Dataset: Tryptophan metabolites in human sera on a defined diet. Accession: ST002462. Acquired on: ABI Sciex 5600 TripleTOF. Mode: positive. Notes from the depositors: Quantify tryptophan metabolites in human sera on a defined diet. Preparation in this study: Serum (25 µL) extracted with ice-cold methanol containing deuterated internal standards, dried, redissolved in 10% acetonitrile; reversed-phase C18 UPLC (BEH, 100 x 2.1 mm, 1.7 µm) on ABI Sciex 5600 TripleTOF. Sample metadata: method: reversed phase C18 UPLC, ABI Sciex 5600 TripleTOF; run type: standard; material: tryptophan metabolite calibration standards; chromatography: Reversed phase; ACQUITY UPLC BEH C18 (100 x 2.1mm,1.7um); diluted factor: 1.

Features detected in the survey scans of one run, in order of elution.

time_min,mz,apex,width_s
0.12,122.108,2.0e2,18
0.23,209.964,1.6e2,7
0.23,102.963,1.5e2,28
0.23,196.908,1.4e2,32
0.23,185.947,1.1e2,57
0.23,132.976,1.1e2,62
0.23,104.017,9.4e1,11
0.23,70.996,8.7e1,9
0.27,180.086,9.3e1,16
0.27,104.960,6.9e1,30
0.31,201.030,9.2e1,25
0.35,147.127,1.0e2,34
0.35,224.096,6.7e1,34
0.39,207.972,2.2e2,12
0.39,171.097,2.2e2,18
0.39,278.943,2.0e2,14
0.39,107.095,1.5e2,14
0.39,158.134,1.4e2,18
0.39,133.941,1.3e2,23
0.39,155.019,1.2e2,34
0.39,167.093,1.2e2,21
0.39,163.018,1.2e2,25
0.39,173.148,1.1e2,21
0.39,171.167,1.1e2,37
0.39,413.319,1.0e2,23
0.39,197.149,1.0e2,21
0.39,207.052,1.0e2,16
0.39,188.112,9.1e1,21
0.39,215.225,8.6e1,30
0.39,373.151,8.5e1,37
0.39,105.944,8.3e1,32
0.39,141.107,8.3e1,21
0.39,176.029,7.8e1,23
0.39,213.148,7.5e1,18
0.42,242.920,1.2e2,48
0.42,128.083,1.1e2,16
0.42,168.083,8.4e1,14
0.42,331.926,7.0e1,14
0.46,351.347,1.5e2,30
0.46,239.119,1.1e2,34
0.46,199.191,9.7e1,30
0.46,279.189,8.0e1,18
0.50,138.999,1.4e2,16
0.50,213.913,8.6e1,37
0.50,261.179,8.5e1,18
0.50,163.093,8.3e1,32
0.58,453.844,2.0e2,14
0.58,212.906,1.8e2,44
0.58,238.963,1.7e2,18
0.58,259.923,1.6e2,28
0.58,141.180,1.4e2,14
0.58,118.947,1.4e2,21
0.58,196.934,1.3e2,32
0.58,226.289,1.2e2,18
0.58,138.001,1.1e2,32
0.58,125.977,1.1e2,18
0.58,189.884,1.0e2,32
0.58,241.181,1.0e2,11
0.58,192.158,9.3e1,7
0.58,211.168,9.1e1,21
0.58,257.279,7.9e1,71
0.58,216.148,7.8e1,16
0.58,192.087,6.3e1,14
0.58,135.941,6.2e1,11
0.62,184.905,2.2e2,9
0.62,125.997,1.6e2,14
0.62,149.967,8.3e1,23
0.62,227.167,6.5e1,14
0.62,82.020,6.0e1,16
0.65,105.965,6.1e1,32
0.69,355.115,1.4e2,16
0.69,173.998,9.5e1,21
0.73,180.124,8.2e1,34
0.73,129.112,6.2e1,28
0.77,195.136,1.3e2,18
0.77,167.095,1.1e2,11
0.77,114.065,6.9e1,23
0.81,246.890,2.1e2,23
0.81,128.079,1.9e2,16
0.81,172.997,1.9e2,28
0.81,193.941,1.5e2,41
0.81,141.999,1.5e2,30
0.81,148.109,1.5e2,34
0.81,177.075,1.4e2,16
0.81,144.975,1.3e2,44
0.81,239.266,1.1e2,41
0.81,53.942,1.0e2,11
0.81,175.060,1.0e2,18
0.81,184.980,9.9e1,21
0.81,146.972,9.7e1,32
0.81,125.073,8.9e1,21
0.81,197.982,8.8e1,18
0.81,107.058,8.6e1,32
0.81,127.065,8.4e1,30
0.81,147.039,8.0e1,55
0.81,161.978,7.9e1,18
0.81,81.944,7.6e1,34
0.81,178.105,6.5e1,25
0.81,235.233,5.3e1,21
0.81,133.979,4.9e1,11
0.85,242.284,9.5e1,18
0.85,129.067,9.1e1,34
0.85,160.978,9.1e1,25
0.85,146.133,8.4e1,21
0.85,172.113,7.5e1,18
0.92,181.111,1.9e2,14
0.92,100.084,1.4e2,25
0.92,113.071,5.4e1,23
0.96,155.987,2.2e2,21
0.96,187.081,2.2e2,28
0.96,226.288,2.0e2,9
0.96,197.150,1.9e2,21
0.96,169.115,1.9e2,25
0.96,214.921,1.8e2,14
0.96,95.093,1.7e2,23
0.96,206.112,1.7e2,14
0.96,385.359,1.5e2,18
0.96,381.326,1.5e2,21
0.96,121.113,1.3e2,11
0.96,229.243,1.3e2,57
0.96,143.096,1.3e2,16
0.96,96.052,1.3e2,32
0.96,156.083,1.1e2,14
0.96,155.124,9.9e1,14
0.96,124.088,9.8e1,25
0.96,133.042,9.6e1,23
0.96,148.992,9.1e1,14
0.96,111.091,8.8e1,25
0.96,133.943,8.7e1,14
0.96,131.942,8.6e1,18
0.96,186.168,8.0e1,16
1.00,213.948,1.1e2,37
1.00,68.998,8.5e1,28
1.00,56.052,8.2e1,16
1.00,75.049,7.6e1,23
1.00,178.141,6.7e1,28
1.00,79.060,6.6e1,37
1.00,69.038,6.1e1,14
1.00,97.036,5.5e1,16
1.04,53.847,1.0e2,14
1.08,90.514,1.1e2,83
1.11,221.179,1.1e2,14
1.23,85.108,1.9e2,14
1.23,111.054,1.5e2,30
1.23,280.908,1.5e2,9
1.23,153.143,1.4e2,34
1.27,159.060,8.3e1,23
1.34,355.115,1.4e2,39
1.38,199.132,9.7e1,16
1.38,255.262,8.5e1,18
1.38,223.087,8.2e1,21
1.38,190.128,8.1e1,16
1.38,172.881,5.4e1,9
1.42,172.996,2.0e2,44
1.42,209.964,1.3e2,28
1.50,245.921,2.1e2,32
1.50,166.104,1.5e2,14
1.50,185.111,1.4e2,30
1.50,172.006,1.2e2,14
1.50,187.979,1.2e2,41
1.50,176.031,9.3e1,18
1.50,165.083,9.0e1,16
1.50,180.084,8.8e1,14
1.50,168.083,8.8e1,18
1.50,370.885,7.6e1,16
1.50,100.121,7.2e1,23
1.50,186.134,6.9e1,32
1.50,201.029,4.7e1,21
1.54,234.890,8.9e1,14
1.54,167.100,8.3e1,14
1.54,165.108,8.0e1,32
1.57,465.504,2.2e2,9
1.57,187.082,2.0e2,46
1.57,171.167,1.4e2,21
1.57,116.985,1.3e2,18
1.57,102.963,1.3e2,7
1.57,247.920,1.0e2,18
1.57,147.058,1.0e2,23
1.57,128.044,1.0e2,41
1.57,127.160,9.4e1,76
1.57,118.974,7.5e1,23
1.57,53.942,4.9e1,14
1.61,116.982,1.4e2,32
1.61,139.002,1.3e2,37
1.61,70.070,1.0e2,41
1.61,141.997,1.0e2,48
1.61,52.008,9.6e1,48
1.61,85.035,9.1e1,97
1.61,56.945,7.9e1,126
1.61,56.053,7.8e1,46
1.61,93.077,7.4e1,44
1.61,109.074,7.2e1,14
1.61,100.048,6.1e1,21
1.65,177.075,2.2e2,12
1.65,141.177,1.8e2,21
1.65,83.056,1.7e2,14
1.65,84.003,1.3e2,117
1.65,116.081,1.2e2,39
1.65,112.086,1.2e2,37
1.65,143.950,1.2e2,39
1.65,173.998,1.0e2,25
1.65,99.126,9.0e1,39
1.65,373.328,8.7e1,18
1.65,137.003,8.5e1,37
1.65,172.880,8.3e1,28
1.65,108.054,7.1e1,41
1.65,104.960,6.5e1,18
1.69,132.977,1.2e2,28
1.69,242.919,1.1e2,41
1.69,144.974,1.0e2,37
1.73,392.337,2.2e2,14
1.73,230.920,2.2e2,11
1.73,157.113,2.1e2,14
1.73,113.117,2.0e2,21
1.73,173.982,2.0e2,12
1.73,103.967,2.0e2,30
1.73,197.150,2.0e2,44
1.73,169.117,2.0e2,14
1.73,181.000,2.0e2,30
1.73,207.972,2.0e2,23
1.73,218.953,1.9e2,34
1.73,91.061,1.9e2,32
1.73,135.008,1.9e2,39
1.73,209.113,1.9e2,25
1.73,369.360,1.9e2,23
1.73,146.948,1.9e2,21
1.73,127.986,1.9e2,55
1.73,151.937,1.8e2,28
1.73,185.947,1.8e2,34
1.73,75.950,1.7e2,30
1.73,154.101,1.7e2,30
1.73,182.100,1.7e2,18
1.73,234.888,1.6e2,16
1.73,143.004,1.6e2,28
1.73,125.109,1.5e2,9
1.73,320.940,1.4e2,21
1.73,116.938,1.4e2,37
1.73,119.968,1.3e2,12
1.73,108.971,1.3e2,37
1.73,95.981,1.3e2,44
1.73,147.040,1.3e2,39
1.73,160.979,1.3e2,32
1.73,111.093,1.2e2,12
1.73,178.107,1.2e2,9
1.73,137.108,1.2e2,21
1.73,290.895,1.1e2,32
1.73,102.022,1.1e2,39
1.73,237.968,1.1e2,48
1.73,158.170,1.0e2,41
1.73,151.128,1.0e2,83
1.73,115.049,1.0e2,14
1.73,146.972,1.0e2,46
1.73,161.111,9.1e1,34
1.73,149.077,8.8e1,25
1.73,211.132,8.8e1,41
1.73,166.104,8.5e1,9
1.73,218.127,8.1e1,18
1.73,107.095,8.0e1,41
1.73,105.966,7.3e1,30
1.77,270.313,1.4e2,25
1.77,195.137,1.4e2,32
1.77,193.938,1.1e2,34
1.77,163.129,1.0e2,41
1.77,223.193,9.9e1,18
1.77,227.133,8.9e1,25
1.77,213.150,7.5e1,34
1.77,180.084,7.4e1,14
1.77,191.048,6.7e1,23
1.80,193.143,1.8e2,92
1.80,341.137,1.6e2,46
1.80,245.884,1.6e2,51
1.80,118.949,1.5e2,46
1.80,125.997,1.5e2,30
1.80,134.083,1.4e2,16
1.80,201.030,1.3e2,11
1.80,152.084,9.4e1,30
1.80,235.972,9.4e1,37
1.80,183.122,9.2e1,23
1.80,211.168,9.1e1,30
1.80,156.081,8.8e1,60
1.80,111.127,8.6e1,37
1.80,327.118,7.9e1,14
1.80,155.019,7.1e1,51
1.80,170.099,6.9e1,18
1.80,189.886,6.7e1,48
1.80,104.018,6.7e1,55
1.84,355.115,1.3e2,21
1.84,148.110,1.2e2,16
1.84,141.081,1.1e2,23
1.84,143.094,1.0e2,16
1.84,304.925,8.9e1,34
1.84,163.093,8.1e1,25
1.84,122.071,5.2e1,18
1.88,276.944,1.5e2,21
1.88,131.943,1.1e2,23
1.88,178.142,9.0e1,14
1.88,135.940,9.0e1,23
1.88,104.961,6.1e1,14
1.92,133.943,1.6e2,14
1.92,116.117,6.7e1,32
1.96,128.081,2.1e2,30
1.96,130.099,2.1e2,32
1.96,215.996,2.1e2,9
1.96,293.891,1.9e2,9
1.96,102.962,1.9e2,14
1.96,278.944,1.8e2,23
1.96,281.086,1.6e2,30
1.96,147.128,1.5e2,44
1.96,155.987,1.5e2,44
1.96,139.977,1.4e2,46
1.96,217.029,1.4e2,25
1.96,185.210,1.2e2,37
1.96,291.898,1.2e2,25
1.96,158.019,1.2e2,46
1.96,184.980,1.2e2,21
1.96,87.051,1.1e2,78
1.96,79.004,1.0e2,14
1.96,273.928,1.0e2,16
1.96,168.936,1.0e2,14
1.96,135.057,1.0e2,41
1.96,140.086,9.7e1,14
1.96,96.669,9.5e1,37
1.96,139.088,9.3e1,37
1.96,138.001,9.2e1,44
1.96,81.944,7.9e1,25
1.96,159.129,6.0e1,34
2.03,94.073,1.7e2,18
2.03,146.074,8.6e1,16
2.11,279.193,1.1e2,44
2.11,170.112,1.1e2,12
2.11,239.116,9.7e1,14
2.11,155.196,6.5e1,39
2.15,260.894,8.4e1,37
2.15,255.259,5.2e1,14
2.15,53.942,4.5e1,18
2.19,369.358,6.9e1,21
2.19,82.020,6.7e1,23
2.19,160.115,5.8e1,30
2.19,230.130,5.8e1,21
2.19,55.057,4.8e1,14
2.23,139.978,1.6e2,37
2.23,192.159,1.5e2,25
2.23,179.126,1.3e2,39
2.23,384.352,1.2e2,21
2.23,125.976,1.2e2,18
2.23,153.071,1.2e2,11
2.23,109.038,1.2e2,16
2.23,139.006,1.1e2,28
2.23,152.086,1.0e2,23
2.23,226.288,1.0e2,60
2.23,165.083,9.9e1,11
2.23,239.264,9.2e1,41
2.23,235.124,7.8e1,25
2.23,167.971,6.3e1,16
2.23,130.086,5.2e1,21
2.26,144.080,7.5e1,18
2.26,71.054,7.4e1,83
2.26,153.107,7.0e1,34
2.26,186.005,6.6e1,18
2.26,68.998,6.4e1,16
2.26,191.127,6.2e1,34
2.26,125.071,5.5e1,16
2.26,111.090,4.8e1,28
2.26,107.058,4.1e1,18
2.30,114.066,1.2e2,14
2.30,105.944,7.5e1,30
2.30,142.100,7.2e1,23
2.30,101.068,6.1e1,16
2.34,203.077,1.8e2,28
2.34,223.091,1.5e2,28
2.34,137.077,1.2e2,60
2.34,234.121,7.1e1,25
2.34,182.099,5.2e1,23
2.34,134.083,4.8e1,14
2.38,153.073,1.1e2,11
2.38,197.116,1.0e2,30
2.38,260.915,1.0e2,30
2.38,163.094,8.6e1,60
2.38,172.151,8.3e1,34
2.38,225.147,8.2e1,30
2.38,199.192,7.5e1,71
2.38,235.972,7.2e1,28
2.38,120.091,6.4e1,18
2.38,125.108,5.8e1,28
2.42,213.946,1.3e2,21
2.42,371.363,8.7e1,23
2.42,237.967,8.4e1,23
2.42,219.922,8.0e1,30
2.42,190.015,7.2e1,18
2.46,227.166,8.5e1,18
2.46,186.133,6.7e1,23
2.49,171.992,1.4e2,21
2.49,464.500,1.0e2,16
2.49,219.891,4.1e1,14
2.57,56.015,4.2e1,25
2.61,132.079,2.1e2,11
2.61,184.982,2.1e2,23
2.61,195.142,2.0e2,48
2.61,187.980,2.0e2,9
2.61,259.923,2.0e2,14
